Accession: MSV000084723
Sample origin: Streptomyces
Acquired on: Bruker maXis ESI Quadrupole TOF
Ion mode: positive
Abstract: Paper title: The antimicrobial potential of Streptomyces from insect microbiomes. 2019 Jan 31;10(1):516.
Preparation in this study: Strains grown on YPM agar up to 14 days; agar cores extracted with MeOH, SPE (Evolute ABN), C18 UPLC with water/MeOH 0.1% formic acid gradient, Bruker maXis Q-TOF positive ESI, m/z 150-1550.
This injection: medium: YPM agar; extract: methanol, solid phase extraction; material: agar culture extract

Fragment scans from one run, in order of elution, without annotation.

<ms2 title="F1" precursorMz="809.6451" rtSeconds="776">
<masses>445.3346 770.6712 733.1641 771.6904 735.1660</masses>
<heights>100 77 72 67 65</heights>
</ms2>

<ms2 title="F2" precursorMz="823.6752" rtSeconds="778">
<masses>823.6813 200.9530 770.6693 771.6735 158.9649 352.9185</masses>
<heights>100 2 2 1 1 1</heights>
</ms2>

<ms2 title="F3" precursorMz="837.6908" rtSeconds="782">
<masses>837.6975 784.6902 785.6898 783.6877 786.6929 226.9518 179.0018 414.2661 787.6830</masses>
<heights>100 16 13 12 4 2 2 2 1</heights>
</ms2>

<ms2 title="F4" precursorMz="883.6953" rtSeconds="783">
<masses>883.7015 881.7038 413.2659 226.9524 783.6786 414.2728 200.9520 336.9251</masses>
<heights>100 63 27 8 6 6 5 5</heights>
</ms2>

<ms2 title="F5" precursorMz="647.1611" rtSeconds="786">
<masses>647.1652 355.0695 237.0797 357.0676 356.0700 266.9991 281.0513 341.0177 238.0807 282.0517 267.9999 268.9967 343.0148 239.0775 342.0182 283.0488 223.0646 358.0680</masses>
<heights>100 10 9 7 6 6 6 3 3 3 3 3 3 2 2 2 2 2</heights>
</ms2>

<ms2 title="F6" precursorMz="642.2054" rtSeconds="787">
<masses>355.0698 237.0798 266.9995 281.0513 341.0179 356.0699 357.0677 223.0642 207.0330 238.0801 267.9993 282.0516 342.0180 285.0096 221.0848 239.0778 268.9973 147.0674</masses>
<heights>100 62 47 42 27 23 18 14 12 10 10 9 9 7 6 6 5 5</heights>
</ms2>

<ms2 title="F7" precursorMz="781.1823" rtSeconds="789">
<masses>781.1873 355.0695 356.0704 281.0509 341.0175 357.0674 266.9993 223.0642 342.0181 282.0516 343.0155 283.0489 207.0331 429.0878 430.0887 267.9999 371.1006 268.9959</masses>
<heights>100 14 7 7 6 5 5 3 3 3 2 2 2 2 1 1 1 1</heights>
</ms2>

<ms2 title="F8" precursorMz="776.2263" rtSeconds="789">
<masses>355.0701 281.0515 341.0177 266.9995 356.0706 223.0646 429.0876 342.0183 357.0677 207.0330 282.0517 371.1007 147.0681 267.9994 359.0285 299.0617 343.0157 283.0491</masses>
<heights>100 49 45 31 25 20 15 14 14 11 10 9 7 7 5 5 5 5</heights>
</ms2>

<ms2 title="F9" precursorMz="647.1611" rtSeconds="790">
<masses>647.1652 237.0797 355.0702 266.9991 356.0698 357.0673 268.9956 281.0515 341.0187 239.0781 282.0518 283.0483 238.0811 441.2902 200.9540 174.9543 343.0178 358.0662</masses>
<heights>100 16 15 13 12 10 7 6 5 4 4 4 4 4 4 4 4 3</heights>
</ms2>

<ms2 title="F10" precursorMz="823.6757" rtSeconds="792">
<masses>823.6805 355.0687 771.6714 352.9141 772.6719 769.6724 541.1182 770.6779 818.5388 807.1792 519.3853 341.0169 414.2816 216.9451 809.1754 783.1884 806.1819 266.9991</masses>
<heights>100 2 2 2 1 1 1 1 1 1 1 1 1 1 1 1 1 1</heights>
</ms2>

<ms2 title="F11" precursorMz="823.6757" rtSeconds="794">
<masses>823.6807 769.6691 770.6732 771.6767 818.5363 179.0023 158.9659 356.0730 226.9526 200.9513 772.6688 355.0673 352.9152 427.2412 598.8647 556.8765 281.0465</masses>
<heights>100 2 2 1 1 1 1 1 1 1 1 1 1 1 1 1 1</heights>
</ms2>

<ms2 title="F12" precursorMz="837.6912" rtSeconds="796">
<masses>837.6965 784.6902 783.6868 785.6917 786.6930 179.0038 787.6933 190.9445 532.4094</masses>
<heights>100 16 13 11 6 1 1 1 1</heights>
</ms2>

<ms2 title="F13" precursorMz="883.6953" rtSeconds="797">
<masses>883.7012 881.7070 226.9508 158.9648 439.2156 880.7127 783.6852 529.4240 200.9552 811.6647</masses>
<heights>100 62 5 5 5 4 4 4 4 3</heights>
</ms2>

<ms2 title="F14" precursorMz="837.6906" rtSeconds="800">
<masses>837.6970 783.6871 784.6909 785.6917 786.6900 226.9523 178.9996 787.6951 200.9524</masses>
<heights>100 13 13 10 4 1 1 1 1</heights>
</ms2>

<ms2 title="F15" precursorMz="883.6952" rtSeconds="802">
<masses>883.7006 881.7042 200.9528 336.9259 158.9657 546.8649 226.9537 810.6614 771.6651</masses>
<heights>100 46 9 4 4 4 4 3 3</heights>
</ms2>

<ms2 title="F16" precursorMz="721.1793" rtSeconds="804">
<masses>721.1842 355.0696 237.0798 341.0173 356.0703 357.0675 281.0514 266.9989 342.0182 343.0154 238.0804 239.0774 267.9996 207.0331 282.0519 268.9967 223.0643 429.0879</masses>
<heights>100 10 9 8 6 5 5 5 5 4 3 2 2 2 2 2 2 2</heights>
</ms2>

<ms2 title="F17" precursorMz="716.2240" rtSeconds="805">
<masses>355.0695 341.0177 237.0798 281.0512 266.9995 356.0699 429.0879 342.0177 207.0333 357.0677 223.0644 238.0806 343.0149 359.0279 282.0511 267.9992 147.0680 221.0847</masses>
<heights>100 73 67 43 35 25 17 17 13 13 11 11 11 8 8 8 7 7</heights>
</ms2>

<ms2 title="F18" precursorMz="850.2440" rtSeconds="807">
<masses>355.0698 341.0174 281.0515 266.9989 356.0701 429.0878 371.1012 357.0675 223.0642 282.0522 342.0184 207.0334 343.0154 221.0850 147.0668 268.0000 299.0611 415.0359</masses>
<heights>100 48 38 31 29 20 15 14 13 13 11 11 9 9 8 8 6 6</heights>
</ms2>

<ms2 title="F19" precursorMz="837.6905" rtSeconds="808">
<masses>837.6964 784.6895 783.6879 785.6915 786.6938 200.9524 179.0027 226.9508 421.3246 787.6878 834.5237</masses>
<heights>100 17 15 9 5 3 2 1 1 1 1</heights>
</ms2>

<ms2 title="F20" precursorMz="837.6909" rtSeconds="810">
<masses>837.6961 784.6922 783.6888 785.6899 786.6920 400.9824 226.9515 200.9541 441.2952 787.6949</masses>
<heights>100 16 13 11 5 1 1 1 1 1</heights>
</ms2>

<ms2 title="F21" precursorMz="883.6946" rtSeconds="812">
<masses>883.7015 881.7043 200.9532 783.6897 813.6636 772.6662 226.9530 810.6614 771.6749 336.9254 881.8774 811.6715</masses>
<heights>100 50 6 4 3 3 3 3 3 3 2 2</heights>
</ms2>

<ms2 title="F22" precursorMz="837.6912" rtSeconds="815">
<masses>837.6967 784.6911 783.6900 785.6910 786.6920 787.6888 179.0021 226.9515 158.9662 532.4150</masses>
<heights>100 16 14 10 4 2 1 1 1 1</heights>
</ms2>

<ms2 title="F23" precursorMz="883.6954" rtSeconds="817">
<masses>883.7010 881.7031 200.9532 783.6887 478.8841 226.9518 519.3854 267.1053</masses>
<heights>100 56 4 3 3 3 3 2</heights>
</ms2>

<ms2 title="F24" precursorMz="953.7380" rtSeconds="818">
<masses>953.7432 237.0800 297.2970 226.9523 311.3118 193.0536 179.0025 950.8299 431.2831 530.4285 200.9529 238.0783 298.2997</masses>
<heights>100 5 5 4 3 3 2 2 2 2 2 2 2</heights>
</ms2>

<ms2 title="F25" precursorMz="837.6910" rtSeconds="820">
<masses>837.6968 784.6908 783.6880 785.6911 786.6893 200.9554 179.0033 226.9525 787.6955</masses>
<heights>100 16 13 11 6 2 1 1 1</heights>
</ms2>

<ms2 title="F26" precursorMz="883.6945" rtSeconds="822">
<masses>883.7015 881.7042 341.0178 221.0848 281.0524 200.9541 773.6774 783.6906 355.0706 772.6714 429.0871 770.6773 614.8517 771.6710 226.9536</masses>
<heights>100 48 6 4 4 3 3 3 3 3 2 2 2 2 2</heights>
</ms2>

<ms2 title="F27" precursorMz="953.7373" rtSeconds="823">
<masses>953.7447 541.1207 529.4287 297.2989 542.1204 543.1192 237.0788 433.0751 226.9516 311.3134 200.9545 530.4304 193.0535 467.1035 615.1326</masses>
<heights>100 10 5 5 4 4 4 4 4 3 3 3 3 2 2</heights>
</ms2>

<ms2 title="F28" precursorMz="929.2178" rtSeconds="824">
<masses>929.2250 355.0695 341.0176 356.0699 281.0512 357.0681 266.9994 342.0181 429.0883 223.0643 343.0146 371.1011 430.0891 282.0509 267.9997 207.0329 431.0857 283.0495</masses>
<heights>100 31 16 16 13 11 8 7 6 5 5 4 4 4 3 3 3 3</heights>
</ms2>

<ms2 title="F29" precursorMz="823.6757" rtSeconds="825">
<masses>823.6815 770.6802 771.6748 769.6740 772.6679 179.0021</masses>
<heights>100 2 2 1 1 1</heights>
</ms2>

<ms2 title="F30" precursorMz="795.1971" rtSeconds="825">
<masses>795.2031 355.0694 237.0799 341.0174 281.0514 356.0702 266.9995 357.0676 342.0181 282.0518 343.0165 238.0809 429.0878 283.0486 147.0679 207.0328 223.0643 221.0850</masses>
<heights>100 19 14 13 13 9 7 7 6 5 4 4 4 4 3 3 2 2</heights>
</ms2>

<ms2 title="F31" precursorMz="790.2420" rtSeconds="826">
<masses>355.0695 237.0798 341.0175 281.0509 266.9993 356.0699 429.0877 342.0176 357.0671 371.1012 282.0518 207.0328 238.0804 223.0640 147.0677 343.0153 299.0615 415.0360</masses>
<heights>100 64 56 52 32 27 18 17 15 12 11 11 11 10 9 9 8 8</heights>
</ms2>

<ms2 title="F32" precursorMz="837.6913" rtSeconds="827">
<masses>837.6964 784.6910 783.6887 785.6912 786.6920 237.0807 179.0023 541.1196 356.0662 341.0166 542.1189 282.0532 787.6887 200.9527 223.0632 226.9540 531.4103 784.9357</masses>
<heights>100 16 14 10 4 2 2 1 1 1 1 1 1 1 1 1 1 1</heights>
</ms2>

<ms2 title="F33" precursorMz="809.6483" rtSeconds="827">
<masses>769.6729 770.6792 237.0797 445.3323 771.6725 179.0023 697.6151 698.6124 772.6776 699.6151 226.9546</masses>
<heights>100 91 78 57 41 40 40 39 35 32 26</heights>
</ms2>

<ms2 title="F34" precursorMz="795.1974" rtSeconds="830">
<masses>795.2030 355.0690 237.0797 281.0509 356.0695 341.0173 357.0674 266.9999 283.0506 238.0801 282.0529 342.0189 343.0160 429.0869 147.0690 267.9987 221.0843 223.0643</masses>
<heights>100 33 22 22 17 12 11 8 7 7 7 6 6 5 5 4 4 4</heights>
</ms2>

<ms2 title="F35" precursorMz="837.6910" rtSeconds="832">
<masses>837.6961 784.6896 783.6886 785.6898 786.6894 179.0023 787.6959 226.9519</masses>
<heights>100 19 16 12 6 1 1 1</heights>
</ms2>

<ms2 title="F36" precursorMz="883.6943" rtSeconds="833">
<masses>883.7018 881.7045 200.9516 881.8729 880.7017 783.6890 226.9531 520.3881 158.9654 772.6715 410.8915 336.9304</masses>
<heights>100 47 4 4 3 3 2 2 2 2 2 2</heights>
</ms2>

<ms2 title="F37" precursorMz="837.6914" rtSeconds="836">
<masses>837.6968 784.6909 783.6896 785.6884 786.6913 787.6920 226.9505 179.0001 281.0512 355.0703</masses>
<heights>100 20 18 9 6 2 2 1 1 1</heights>
</ms2>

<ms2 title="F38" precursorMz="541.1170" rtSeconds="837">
<masses>541.1202 281.0500 282.0523 200.9522 283.0493 328.9640 147.0674 416.0354 327.9684 326.9647 284.0491 221.0852 300.0603 301.0587 343.0150 417.0380 148.0703 299.0612</masses>
<heights>100 20 14 13 12 5 5 4 4 3 3 3 3 3 2 2 2 2</heights>
</ms2>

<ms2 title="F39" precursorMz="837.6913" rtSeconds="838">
<masses>837.6976 784.6906 783.6893 785.6923 786.6898 355.0705 281.0505 356.0696 787.6911 226.9503 282.0515 357.0683 222.0856 221.0847 147.0658 283.0486 266.9986 207.0322</masses>
<heights>100 21 17 11 5 3 3 2 2 2 2 1 1 1 1 1 1 1</heights>
</ms2>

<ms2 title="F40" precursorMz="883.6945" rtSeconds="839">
<masses>883.7008 881.7036 783.6912 771.6653 193.0533 770.6744 870.3697 869.3711 772.6785 395.2381 520.3889 880.7064</masses>
<heights>100 45 4 3 3 2 2 2 2 2 2 2</heights>
</ms2>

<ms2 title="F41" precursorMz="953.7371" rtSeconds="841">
<masses>953.7448 297.2971 226.9531 179.0025 529.4309 315.3086 311.3124 951.7138 445.3365 200.9531 298.2979 530.4255 891.3544 193.0518 950.8206</masses>
<heights>100 5 5 3 3 3 3 3 2 2 2 2 2 2 2</heights>
</ms2>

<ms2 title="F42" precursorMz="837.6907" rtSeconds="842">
<masses>837.6960 784.6914 783.6884 785.6898 281.0508 355.0695 221.0847 786.6906 356.0690 357.0663 282.0514 222.0855 341.0163 415.0371 207.0333 283.0495 266.9984 223.0834</masses>
<heights>100 20 19 13 8 7 7 6 5 5 4 2 2 2 2 2 2 2</heights>
</ms2>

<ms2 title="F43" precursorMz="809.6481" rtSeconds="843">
<masses>770.6720 237.0785 445.3344 769.6730 771.6754 772.6734 446.3320 447.3346 158.9652 698.6193 448.3353 697.6161 417.2642 179.0001 336.9278 164.9881 716.6198 226.9513</masses>
<heights>100 80 72 69 67 65 54 45 39 38 35 35 32 30 30 29 29 28</heights>
</ms2>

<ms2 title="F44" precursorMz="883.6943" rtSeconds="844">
<masses>883.7010 881.7057 478.8787 200.9534 783.6854 772.6711 396.2384 869.3761 341.1324 751.2966 773.6721</masses>
<heights>100 44 4 4 3 3 2 2 2 2 2</heights>
</ms2>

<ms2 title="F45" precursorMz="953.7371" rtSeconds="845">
<masses>953.7444 311.3140 297.2975 226.9502 193.0531 529.4245 315.3067 200.9550 277.1475 263.0949 530.4326 601.4871 179.0035 698.6152 445.3319 298.2993 267.0356</masses>
<heights>100 5 4 4 3 3 3 2 2 2 2 2 2 2 2 2 2</heights>
</ms2>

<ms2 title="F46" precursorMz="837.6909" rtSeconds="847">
<masses>837.6968 784.6923 783.6878 785.6913 786.6932 355.0700 356.0705 281.0510 221.0854 357.0667 222.0861 147.0671 282.0529 341.0178 266.9996 283.0504 179.0003 400.9832</masses>
<heights>100 20 18 12 6 6 5 5 5 3 2 2 2 2 2 1 1 1</heights>
</ms2>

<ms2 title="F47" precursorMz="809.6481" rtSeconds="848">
<masses>770.6758 445.3340 771.6752 698.6187 238.0803 237.0791 769.6746 193.0536 446.3342 697.6142 179.0009 226.9513 158.9665 699.6157 200.9521 181.0009 700.6155 773.6794</masses>
<heights>100 87 60 46 46 45 45 39 37 35 34 32 25 25 22 21 20 20</heights>
</ms2>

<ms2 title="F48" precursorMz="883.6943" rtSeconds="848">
<masses>883.6998 881.7040 771.6697 880.7037 445.3306 520.3859 811.6695 200.9526 772.6714 810.6694 783.6912</masses>
<heights>100 49 4 4 3 3 2 2 2 2 2</heights>
</ms2>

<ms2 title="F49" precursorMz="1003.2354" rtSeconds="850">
<masses>1003.2418 355.0697 356.0710 341.0181 281.0522 357.0677 266.9989 371.1001 429.0889 343.0143 431.0869 342.0180 282.0525 207.0334 223.0648 358.0687 430.0884 221.0850</masses>
<heights>100 90 42 40 36 30 24 21 20 13 13 13 12 11 11 11 11 10</heights>
</ms2>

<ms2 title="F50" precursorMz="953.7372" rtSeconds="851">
<masses>953.7458 529.4286 297.3000 226.9511 311.3125 200.9539 315.3070 158.9658 445.3337 530.4337 263.0965 298.3018 951.7310 698.6190 446.3396 278.1458</masses>
<heights>100 4 4 3 3 2 2 2 2 2 2 2 2 2 2 2</heights>
</ms2>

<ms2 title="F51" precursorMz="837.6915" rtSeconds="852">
<masses>837.6967 784.6901 783.6892 785.6913 786.6905 355.0691 281.0504 221.0842 787.6962 357.0703 179.0017 282.0480 226.9514 341.0188 222.0850 342.0189 207.0333 283.0473</masses>
<heights>100 20 17 13 6 4 3 2 1 1 1 1 1 1 1 1 1 1</heights>
</ms2>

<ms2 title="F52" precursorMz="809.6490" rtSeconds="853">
<masses>770.6722 769.6721 179.0014 237.0802 355.0697 772.6730 698.6192 771.6765 193.0521 699.6191 445.3311 200.9533 221.0830 446.3365 193.0164 226.9521 299.0634 447.3339</masses>
<heights>100 79 72 63 55 50 49 46 45 39 39 37 36 33 31 31 31 31</heights>
</ms2>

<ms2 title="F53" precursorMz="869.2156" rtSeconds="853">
<masses>869.2207 355.0694 237.0795 281.0511 341.0175 356.0702 357.0679 266.9989 342.0172 429.0873 282.0517 343.0153 238.0799 267.9993 358.0666 207.0328 223.0641 371.1004</masses>
<heights>100 35 21 13 13 13 10 8 6 6 5 5 4 4 4 4 4 4</heights>
</ms2>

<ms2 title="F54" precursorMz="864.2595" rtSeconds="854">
<masses>355.0694 237.0797 281.0508 341.0175 356.0699 266.9991 357.0674 429.0875 221.0847 342.0180 223.0642 371.0999 238.0801 282.0508 343.0153 207.0325 430.0884 415.0364</masses>
<heights>100 50 41 40 32 25 20 19 12 11 11 10 10 10 8 8 8 6</heights>
</ms2>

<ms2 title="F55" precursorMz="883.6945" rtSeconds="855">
<masses>883.7024 881.7058 783.6868 771.6732 237.0790 772.6773 519.3851 880.7132 183.0148 773.6697 200.9530 529.4273</masses>
<heights>100 50 5 3 3 3 2 2 2 2 2 2</heights>
</ms2>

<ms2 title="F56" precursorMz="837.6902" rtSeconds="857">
<masses>837.6970 784.6906 783.6882 785.6907 786.6910 355.0710 787.6920 356.0691 357.0672 342.0186 163.1488 429.0876 263.0952 221.0856 200.9522 179.0017 282.0532 341.0191</masses>
<heights>100 18 13 13 6 2 2 1 1 1 1 1 1 1 1 1 1 1</heights>
</ms2>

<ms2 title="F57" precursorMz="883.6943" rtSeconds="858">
<masses>883.7007 881.7059 783.6927 226.9521 881.7852 771.6665 880.7051 200.9512 811.6656 519.3910 529.4214</masses>
<heights>100 53 5 3 3 3 3 2 2 2 2</heights>
</ms2>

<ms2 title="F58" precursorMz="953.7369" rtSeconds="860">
<masses>953.7443 179.0034 315.3064 277.1476 297.2957 226.9522 200.9528 311.3149 547.4342 548.4412 530.4289 298.3039 445.3345 371.3119 381.3880 697.6104 158.9676 269.0301</masses>
<heights>100 4 4 4 4 3 3 3 3 3 3 2 2 2 2 2 2 2</heights>
</ms2>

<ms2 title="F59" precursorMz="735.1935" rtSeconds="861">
<masses>735.1992 237.0795 238.0804 239.0778 326.9172 163.0613 207.0698 190.9432 311.0963 394.9035 313.0965</masses>
<heights>100 94 37 19 5 4 4 4 4 3 3</heights>
</ms2>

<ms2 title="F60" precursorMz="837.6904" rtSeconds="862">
<masses>837.6956 784.6909 783.6886 785.6909 786.6935 355.0703 787.6934 179.0032 281.0540 835.5451 200.9537 282.0499 226.9495</masses>
<heights>100 21 17 15 6 3 1 1 1 1 1 1 1</heights>
</ms2>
